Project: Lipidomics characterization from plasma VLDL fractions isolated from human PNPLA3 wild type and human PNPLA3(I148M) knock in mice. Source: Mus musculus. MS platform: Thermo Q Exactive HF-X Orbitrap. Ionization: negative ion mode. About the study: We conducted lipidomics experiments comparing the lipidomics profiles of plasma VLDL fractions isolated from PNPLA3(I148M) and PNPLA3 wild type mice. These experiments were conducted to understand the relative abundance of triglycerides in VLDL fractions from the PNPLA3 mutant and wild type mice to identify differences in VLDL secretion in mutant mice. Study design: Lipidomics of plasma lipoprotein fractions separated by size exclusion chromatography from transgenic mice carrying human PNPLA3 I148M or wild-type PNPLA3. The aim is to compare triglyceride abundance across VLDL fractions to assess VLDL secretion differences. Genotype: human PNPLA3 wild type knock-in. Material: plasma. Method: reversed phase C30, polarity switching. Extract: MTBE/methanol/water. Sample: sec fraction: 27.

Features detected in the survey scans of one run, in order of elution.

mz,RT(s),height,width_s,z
385.9394,1272,2.1e5,12,-
484.9554,1272,1.8e5,18,-
249.0096,1272,1.5e5,6,-
371.9018,1272,1.3e5,18,-
553.5029,1272,9.3e4,13,-
213.0992,1272,9.0e4,6,-
329.0975,1272,8.9e4,15,-
580.5767,1272,8.2e4,36,-
468.4512,1272,8.1e4,16,-
715.6146,1272,7.8e4,33,-
808.7843,1272,7.6e4,17,-
535.9362,1272,7.2e4,16,-
353.9550,1273,1.9e5,13,-
681.6405,1273,1.1e5,10,-
737.5816,1273,9.3e4,26,-
613.5658,1273,8.3e4,18,-
258.1216,1273,8.3e4,12,-
250.9645,1274,2.2e5,14,-
540.8586,1274,2.1e5,18,-
554.8741,1274,2.0e5,39,-
333.9385,1274,9.4e4,22,-
489.9302,1274,9.1e4,15,-
286.0272,1274,8.7e4,15,-
772.9590,1275,2.4e5,81,-
456.8982,1275,1.5e5,20,-
529.4727,1275,1.2e5,42,-
249.2135,1275,1.2e5,12,-
494.8535,1275,1.0e5,9,-
414.9853,1275,9.0e4,11,-
317.9657,1275,8.8e4,19,-
608.6082,1275,8.5e4,12,-
482.4669,1275,8.5e4,43,-
315.1426,1275,7.5e4,19,-
435.8950,1275,7.4e4,4,-
534.8672,1275,7.4e4,24,-
688.9585,1275,3.1e5,65,-
514.9220,1275,1.5e5,9,-
522.9115,1275,1.2e5,17,-
274.9769,1275,9.9e4,10,-
362.9416,1275,9.9e4,25,-
266.9103,1275,8.6e4,18,-
582.8824,1275,7.7e4,10,-
267.0107,1275,7.5e4,5,-
572.8222,1275,7.4e4,8,-
372.1266,1275,7.3e4,16,-
626.5810,1276,1.3e5,17,-
262.9897,1276,1.0e5,32,-
279.0098,1276,1.0e5,9,-
594.5920,1276,1.0e5,36,-
229.9375,1276,9.6e4,9,-
863.8429,1276,7.7e4,18,-
736.5865,1277,1.3e5,20,-
371.1690,1277,9.3e4,41,-
357.0777,1277,8.5e4,9,-
426.9512,1278,8.9e4,7,-
544.9672,1278,8.8e4,11,-
707.6939,1281,8.2e4,11,-
317.0825,1282,8.5e4,27,-
243.0606,1283,1.1e5,23,-
570.8904,1283,1.1e5,24,-
553.8401,1283,1.5e5,7,-
212.9107,1283,8.2e4,11,-
262.1237,1284,8.5e4,36,-
574.8850,1284,7.2e4,8,-
248.9494,1285,2.2e5,13,-
584.9067,1286,9.6e4,16,-
586.9037,1286,8.2e4,5,-
606.8494,1287,9.7e4,20,-
622.8615,1287,8.6e4,10,-
249.2139,1288,1.1e5,10,-
201.1131,1288,8.4e4,47,-
756.9457,1288,8.0e4,12,-
507.2080,1289,1.7e5,23,-
572.8879,1290,1.1e5,16,-
637.6162,1290,7.2e4,5,-
262.0753,1290,1.4e5,39,-
229.9159,1290,9.0e4,12,-
352.8544,1291,1.9e5,16,-
348.8701,1291,1.8e5,16,-
358.0861,1291,1.1e5,144,-
385.1348,1291,8.5e4,13,-
793.6299,1291,8.4e4,19,-
580.5770,1291,8.4e4,16,-
258.1214,1291,8.4e4,5,-
247.0941,1291,7.8e4,32,-
762.6029,1292,1.5e5,34,-
696.6592,1293,2.1e5,32,-
362.8761,1293,9.9e4,57,-
552.5452,1293,9.6e4,15,-
543.0275,1294,2.5e5,23,-
690.9557,1294,2.3e5,81,-
426.9512,1294,9.4e4,10,-
626.5809,1294,8.6e4,11,-
494.8528,1294,7.2e4,5,-
588.8355,1298,1.1e5,53,-
529.4725,1298,1.0e5,10,-
427.1564,1298,1.0e5,11,-
248.8261,1298,9.4e4,3,-
557.5030,1298,9.2e4,32,-
534.8673,1298,8.5e4,5,-
669.6306,1298,7.2e4,10,-
541.4834,1298,2.8e5,51,-
550.8804,1298,2.3e5,27,-
248.7300,1298,1.8e5,34,-
852.9649,1298,1.4e5,32,-
458.8952,1298,1.3e5,22,-
506.8724,1298,1.1e5,32,-
486.9518,1298,1.1e5,19,-
225.8970,1298,1.1e5,26,-
780.7522,1298,1.0e5,55,-
315.1428,1298,1.0e5,12,-
371.1688,1298,8.2e4,13,-
514.4549,1299,1.4e5,24,-
317.9659,1299,1.0e5,7,-
237.0877,1300,8.1e4,14,-
625.5773,1301,1.8e5,28,-
535.9361,1301,1.7e5,11,-
656.8864,1301,1.6e5,10,-
386.1299,1301,1.1e5,13,-
578.8698,1301,1.0e5,9,-
286.1163,1301,9.7e4,10,-
238.0080,1301,9.0e4,7,-
594.5922,1301,9.0e4,8,-
246.1212,1301,8.8e4,13,-
393.1306,1301,7.9e4,11,-
250.9644,1302,3.2e5,7,-
374.9073,1302,2.8e5,7,-
399.9603,1302,2.6e5,6,-
378.9189,1302,2.5e5,6,-
413.0908,1302,2.5e5,15,-
238.9317,1302,2.4e5,8,-
623.6004,1302,2.4e5,6,1
285.9674,1302,2.0e5,11,-
212.9876,1302,1.9e5,8,-
308.9167,1302,1.8e5,3,-
421.9429,1302,1.7e5,8,-
343.9262,1302,1.7e5,4,-
514.8945,1302,1.6e5,8,-
510.8824,1302,1.6e5,6,-
557.9172,1302,1.5e5,7,-
333.9386,1302,1.5e5,6,-
321.9442,1302,1.4e5,7,-
236.1056,1302,1.4e5,26,-
439.8893,1302,1.4e5,12,-
854.9619,1302,1.3e5,60,-
274.9769,1302,1.3e5,7,-
650.6548,1302,1.2e5,8,-
400.9101,1302,1.1e5,6,-
279.0098,1302,1.1e5,5,-
229.9375,1302,1.1e5,22,-
440.4197,1302,1.0e5,14,-
276.1039,1302,1.0e5,75,-
267.0104,1302,9.8e4,10,-
325.0341,1302,8.0e4,3,-
522.9117,1303,1.4e5,23,-
357.0776,1303,1.4e5,10,-
486.4238,1303,1.3e5,25,-
402.8853,1303,1.3e5,5,-
249.1497,1303,1.3e5,21,-
286.0272,1303,1.3e5,8,-
691.6988,1303,1.2e5,11,-
598.5491,1303,1.2e5,27,-
301.0769,1303,1.2e5,8,-
227.0283,1303,1.2e5,41,-
401.9258,1303,1.1e5,6,-
468.4512,1303,1.1e5,21,-
525.4910,1303,1.0e5,9,-
490.8591,1303,1.0e5,16,-
710.6505,1303,1.0e5,7,-
334.9979,1303,9.2e4,7,-
329.0715,1303,9.1e4,6,-
322.0934,1303,8.5e4,5,-
460.8922,1303,8.0e4,10,-
552.8774,1304,2.6e5,30,-
396.8915,1304,2.5e5,10,-
346.9977,1304,2.0e5,7,-
249.0352,1304,1.5e5,6,-
608.6082,1304,1.4e5,17,-
613.5667,1304,1.2e5,29,-
681.6411,1304,1.1e5,16,-
538.9602,1304,1.0e5,4,-
427.1069,1304,1.0e5,6,-
566.8932,1304,1.0e5,4,-
239.1294,1304,9.6e4,11,-
469.9143,1304,9.6e4,12,-
735.7260,1304,8.9e4,15,-
714.6250,1304,8.8e4,7,-
507.8772,1304,8.3e4,4,-
414.9851,1304,8.0e4,8,-
737.5817,1304,1.3e5,17,-
362.9415,1304,1.2e5,11,-
553.5031,1304,1.2e5,18,-
277.0717,1304,8.4e4,8,-
654.6121,1304,8.4e4,12,-
357.2304,1304,7.2e4,4,-
570.5173,1305,1.5e5,24,-
807.7814,1305,1.5e5,32,-
715.6143,1305,8.0e4,9,-
752.7225,1306,1.4e5,16,-
863.8442,1306,9.7e4,12,-
